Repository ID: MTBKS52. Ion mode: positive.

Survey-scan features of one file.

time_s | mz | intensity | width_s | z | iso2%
758 | 126.967 | 9.6e0 | 4 | - | -
760 | 115.961 | 1.4e1 | 6 | - | -
761 | 139.986 | 5.2e1 | 9 | - | -
761 | 146.989 | 6.3e0 | 4 | - | -
762 | 112.518 | 3.9e1 | 4 | - | -
762 | 282.901 | 1.4e1 | 4 | - | -
762 | 154.002 | 9.9e0 | 4 | - | -
762 | 130.007 | 8.1e0 | 3 | - | -
762 | 146.966 | 6.1e0 | 6 | - | -
763 | 102.506 | 1.0e1 | 4 | - | -
764 | 128.950 | 1.5e1 | 12 | - | -
765 | 143.959 | 4.7e1 | 7 | - | -
766 | 113.968 | 3.6e1 | 21 | - | -
767 | 110.020 | 7.3e1 | 62 | - | -
767 | 115.967 | 1.6e1 | 5 | - | -
767 | 111.974 | 1.1e1 | 8 | - | -
767 | 101.508 | 1.1e1 | 5 | - | -
768 | 514.480 | 6.1e0 | 5 | - | -
768 | 429.319 | 5.2e1 | 3 | - | -
768 | 112.515 | 3.4e1 | 8 | - | -
768 | 130.988 | 1.1e1 | 6 | - | -
769 | 154.976 | 6.9e1 | 3 | - | -
769 | 153.961 | 2.2e1 | 3 | - | -
769 | 155.986 | 8.8e0 | 4 | - | -
769 | 102.509 | 6.1e0 | 10 | - | -
770 | 113.960 | 2.7e1 | 5 | - | -
770 | 195.992 | 5.2e1 | 13 | - | -
771 | 243.887 | 1.7e1 | 5 | - | -
771 | 108.969 | 1.3e1 | 6 | - | -
771 | 117.957 | 9.1e0 | 4 | - | -
773 | 145.959 | 3.1e1 | 4 | - | -
773 | 126.972 | 1.9e1 | 10 | - | -
773 | 112.959 | 8.1e0 | 6 | - | -
773 | 115.961 | 1.5e1 | 7 | - | -
774 | 100.510 | 7.0e1 | 46 | - | -
774 | 111.522 | 6.8e1 | 17 | - | -
774 | 113.015 | 4.1e1 | 6 | - | -
774 | 224.985 | 2.0e1 | 5 | - | -
776 | 112.522 | 3.6e1 | 5 | 1 | -
776 | 130.981 | 1.6e1 | 4 | - | -
777 | 137.966 | 1.5e1 | 4 | - | -
777 | 114.014 | 1.0e1 | 10 | - | -
778 | 124.955 | 1.0e1 | 3 | - | -
778 | 140.952 | 3.0e1 | 6 | - | -
779 | 113.518 | 8.1e0 | 3 | - | -
779 | 386.283 | 8.1e0 | 4 | - | -
779 | 112.518 | 4.3e1 | 10 | - | -
779 | 195.995 | 4.0e1 | 3 | - | -
779 | 108.027 | 1.0e1 | 5 | - | -
780 | 186.973 | 8.6e1 | 4 | - | -
780 | 115.963 | 9.5e0 | 5 | - | -
780 | 113.965 | 2.8e1 | 4 | - | -
781 | 158.962 | 7.3e1 | 5 | - | -
781 | 108.021 | 1.5e1 | 5 | - | -
782 | 100.015 | 2.2e1 | 4 | - | -
782 | 143.964 | 6.5e1 | 6 | - | -
782 | 178.989 | 1.5e1 | 7 | - | -
783 | 124.965 | 9.4e0 | 4 | - | -
783 | 159.976 | 9.1e0 | 4 | - | -
784 | 141.955 | 4.8e1 | 6 | - | -
784 | 101.076 | 3.0e1 | 4 | - | -
784 | 101.013 | 8.1e0 | 5 | - | -
785 | 165.984 | 4.2e1 | 5 | - | -
785 | 187.984 | 1.5e1 | 4 | - | -
785 | 124.951 | 8.0e0 | 5 | - | -
786 | 113.966 | 2.8e1 | 6 | - | -
787 | 113.011 | 2.9e1 | 4 | - | -
787 | 128.967 | 8.0e0 | 5 | - | -
787 | 100.506 | 5.1e1 | 4 | - | -
787 | 101.510 | 1.2e1 | 3 | - | -
788 | 172.957 | 6.4e0 | 6 | - | -
788 | 111.524 | 6.6e1 | 5 | - | -
789 | 140.990 | 4.6e1 | 4 | - | -
789 | 195.993 | 4.3e1 | 5 | - | -
789 | 109.521 | 6.1e0 | 5 | - | -
789 | 143.965 | 7.0e1 | 5 | - | -
790 | 166.949 | 1.2e1 | 4 | - | -
790 | 108.974 | 6.1e0 | 4 | - | -
791 | 128.957 | 1.0e1 | 3 | - | -
792 | 124.950 | 5.5e0 | 2 | - | -
794 | 154.970 | 7.7e1 | 7 | - | -
794 | 158.962 | 5.3e1 | 6 | - | -
795 | 100.507 | 4.5e1 | 6 | - | -
795 | 146.982 | 1.1e1 | 2 | - | -
795 | 274.918 | 6.3e0 | 4 | - | -
796 | 140.950 | 2.4e1 | 5 | - | -
796 | 100.010 | 1.7e1 | 7 | - | -
796 | 126.975 | 1.5e1 | 9 | - | -
797 | 139.995 | 5.4e1 | 4 | - | -
797 | 139.990 | 6.1e1 | 4 | - | -
797 | 114.011 | 8.6e0 | 5 | - | -
798 | 154.966 | 4.5e1 | 5 | - | -
799 | 111.520 | 6.7e1 | 10 | - | -
799 | 202.993 | 6.1e0 | 5 | - | -
799 | 112.518 | 5.1e1 | 29 | - | -
800 | 140.958 | 3.1e1 | 6 | - | -
800 | 245.906 | 9.2e0 | 4 | - | -
800 | 156.970 | 9.1e0 | 7 | - | -
802 | 100.510 | 6.9e1 | 7 | - | -
802 | 128.952 | 9.1e0 | 7 | - | -
